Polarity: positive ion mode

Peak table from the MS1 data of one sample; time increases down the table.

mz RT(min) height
577.551 15.74 1.9e1
534.498 15.74 1.8e1
546.504 15.74 1.8e1
156.994 15.74 1.4e1
149.021 15.74 1.3e1
842.528 15.74 1.3e1
137.964 15.74 1.0e1
635.638 15.75 1.9e1
547.513 15.75 1.3e1
163.988 15.75 1.1e1
102.095 15.75 1.1e1
615.564 15.75 9.1e0
124.970 15.75 7.1e0
159.975 15.75 6.1e0
586.558 15.75 1.9e1
565.559 15.75 1.6e1
142.963 15.75 9.1e0
605.595 15.76 1.8e1
664.668 15.76 1.7e1
928.232 15.76 1.1e1
561.528 15.76 9.9e0
526.543 15.77 2.3e1
610.647 15.77 2.2e1
273.168 15.77 1.4e1
575.560 15.77 1.3e1
111.975 15.77 1.0e1
146.984 15.78 3.4e1
137.971 15.78 1.6e1
112.087 15.78 1.0e1
397.223 15.79 3.3e1
522.510 15.79 3.0e1
574.535 15.79 2.1e1
600.555 15.79 1.9e1
553.563 15.79 1.9e1
470.474 15.79 1.2e1
178.986 15.79 1.1e1
103.961 15.80 2.0e1
558.510 15.80 1.5e1
100.960 15.80 1.3e1
207.031 15.80 6.1e0
339.342 15.80 2.0e1
642.616 15.80 1.7e1
217.109 15.80 1.5e1
142.995 15.81 2.6e1
583.602 15.81 1.4e1
584.504 15.81 7.9e0
171.156 15.81 7.1e0
620.613 15.82 3.8e1
284.918 15.82 3.5e1
623.650 15.82 1.9e1
554.569 15.83 3.1e1
145.960 15.83 3.0e1
286.904 15.83 1.6e1
149.028 15.83 9.1e0
562.536 15.84 2.6e1
115.969 15.84 2.3e1
140.963 15.84 2.2e1
528.548 15.84 1.3e1
110.522 15.84 1.2e1
594.601 15.85 3.6e1
576.558 15.85 3.1e1
560.527 15.85 2.0e1
114.016 15.85 1.6e1
620.626 15.86 3.6e1
594.612 15.86 3.3e1
562.553 15.86 2.7e1
604.580 15.86 2.5e1
165.993 15.86 2.3e1
101.507 15.86 2.2e1
117.963 15.86 6.1e0
453.785 15.86 2.7e1
598.523 15.86 1.2e1
842.558 15.86 6.1e0
650.677 15.87 2.0e1
496.490 15.87 1.9e1
652.682 15.87 1.8e1
101.011 15.87 1.8e1
642.594 15.87 1.3e1
522.501 15.88 2.4e1
492.455 15.88 1.4e1
629.582 15.88 9.6e0
468.477 15.88 9.0e0
576.551 15.89 3.4e1
525.525 15.89 1.9e1
339.348 15.89 1.6e1
518.463 15.89 1.5e1
102.135 15.89 1.5e1
427.310 15.89 5.1e0
648.653 15.90 3.0e1
644.622 15.90 1.8e1
509.500 15.90 9.1e0
524.521 15.91 3.0e1
560.517 15.91 2.4e1
621.612 15.91 1.5e1
506.482 15.91 1.3e1
245.885 15.91 3.4e1
413.277 15.91 1.8e1
105.957 15.91 1.3e1
645.647 15.91 1.1e1
100.962 15.91 1.0e1
